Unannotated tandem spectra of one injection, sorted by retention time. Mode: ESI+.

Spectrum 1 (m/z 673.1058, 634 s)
(673.1049 1000),
(671.4250 94),
(447.2785 70),
(389.2400 55),
(446.2770 48),
(621.4050 46),
(505.3227 44),
(563.3624 43),
(405.2361 41),
(409.2540 40),
(117.0877 38),
(467.2980 37),
(475.2931 36),
(637.4011 35),
(504.3155 33),
(380.2356 33),
(438.2748 32),
(175.1291 31)

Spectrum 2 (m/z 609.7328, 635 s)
(609.7316 1000),
(389.2418 71),
(447.2811 67),
(505.3217 50),
(409.2589 45),
(563.3644 43),
(438.2747 43),
(313.1909 42),
(117.0882 38),
(564.3654 31),
(175.1289 27),
(467.2948 26),
(409.7556 26),
(496.3178 24),
(186.1182 22),
(371.2310 22),
(331.1990 21),
(380.7380 21)

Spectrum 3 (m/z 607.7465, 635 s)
(447.2812 1000),
(505.3224 729),
(117.0878 669),
(563.3630 590),
(389.2441 512),
(175.1290 482),
(467.2987 415),
(438.2771 410),
(409.2578 380),
(313.1909 371),
(496.3132 341),
(331.1994 314),
(564.3697 301),
(525.3389 294),
(605.3928 289),
(233.1691 279),
(351.2158 266),
(380.2372 259)

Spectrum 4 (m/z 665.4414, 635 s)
(665.4373 1000),
(307.2554 335),
(662.4408 266),
(117.0874 233),
(663.4357 219),
(505.3184 203),
(447.2809 202),
(438.2815 201),
(662.9460 195),
(175.1272 167),
(405.2303 161),
(409.2590 150),
(87.0423 140),
(419.2486 135),
(563.3549 111),
(133.0839 110),
(313.1894 106),
(417.2541 102)

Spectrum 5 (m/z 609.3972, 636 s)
(609.3969 1000),
(447.2805 76),
(389.2421 62),
(505.3221 56),
(117.0875 44),
(563.3635 38),
(438.2795 37),
(467.2931 32),
(331.1980 30),
(380.2373 23),
(186.1216 23),
(313.1920 20),
(496.3181 20),
(409.2593 18),
(606.4606 18),
(351.2130 17),
(525.3378 17),
(175.1276 17)

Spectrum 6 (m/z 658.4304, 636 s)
(658.4302 1000),
(447.2831 94),
(117.0878 83),
(563.3674 66),
(505.3233 65),
(175.1292 59),
(621.4034 54),
(307.2568 53),
(651.4153 53),
(409.2547 51),
(655.4260 51),
(438.2792 48),
(477.2926 46),
(389.2339 43),
(419.2504 42),
(361.2119 42),
(593.3759 42),
(395.2448 41)

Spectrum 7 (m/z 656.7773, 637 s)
(447.2801 1000),
(621.4026 981),
(389.2376 832),
(563.3631 813),
(505.3208 798),
(117.0864 788),
(535.3344 776),
(313.1897 735),
(380.2367 710),
(654.4460 682),
(654.9437 682),
(424.2573 661),
(361.2124 642),
(477.2914 636),
(438.2781 570),
(651.4094 570),
(175.1266 555),
(87.0411 542)

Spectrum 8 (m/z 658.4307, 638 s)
(658.4296 1000),
(117.0878 89),
(621.3995 63),
(447.2796 61),
(389.2391 58),
(419.2504 45),
(424.2598 42),
(380.2363 37),
(175.1302 36),
(505.3213 35),
(563.3600 34),
(651.4114 34),
(491.3017 33),
(409.2591 32),
(535.3293 31),
(482.2999 30),
(593.3785 29),
(361.2067 29)

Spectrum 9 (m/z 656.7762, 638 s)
(447.2784 1000),
(175.1276 995),
(117.0881 991),
(621.3999 789),
(505.3235 672),
(424.2606 656),
(438.2713 582),
(467.2963 582),
(651.4052 580),
(339.2804 568),
(477.2906 539),
(419.2496 518),
(511.3228 494),
(89.0592 478),
(482.2989 466),
(593.3712 447),
(389.2346 437),
(496.3148 435)

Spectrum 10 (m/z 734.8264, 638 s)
(731.4744 1000),
(731.9763 928),
(133.0839 779),
(117.0882 698),
(175.1285 616),
(157.1180 522),
(505.3201 506),
(679.4421 504),
(621.3983 465),
(389.2364 458),
(732.4821 446),
(87.0414 409),
(233.1678 409),
(115.0734 366),
(447.2819 336),
(177.1078 327),
(409.7577 309),
(563.3662 299)

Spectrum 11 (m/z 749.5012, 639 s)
(747.9762 1000),
(117.0883 701),
(505.3174 548),
(563.3552 519),
(447.2780 500),
(133.0822 377),
(621.3975 362),
(175.1273 355),
(438.2759 351),
(679.4395 347),
(747.4864 340),
(380.2347 334),
(737.4777 324),
(233.1692 322),
(157.0982 293),
(177.1102 290),
(467.2898 278),
(157.1192 266)

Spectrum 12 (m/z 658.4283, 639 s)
(658.4272 1000),
(117.0877 57),
(447.2829 51),
(505.3192 47),
(621.3997 46),
(389.2415 43),
(453.2789 41),
(409.2529 39),
(419.2479 38),
(395.2406 34),
(361.2093 33),
(563.3569 33),
(438.2770 33),
(467.2917 32),
(175.1281 32),
(593.3670 31),
(477.2915 31),
(651.4070 31)

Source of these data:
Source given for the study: food metagenome
MS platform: maXis
Preparation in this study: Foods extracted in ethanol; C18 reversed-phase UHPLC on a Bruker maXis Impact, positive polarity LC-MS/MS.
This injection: extract: ethanol; material: food; dose: 1x dilution; method: C18 RP-UHPLC, positive mode, maXis Impact
Title: FOOD Project - Plate 1
Keywords: Global FoodOmics, plate_1, simple and complex
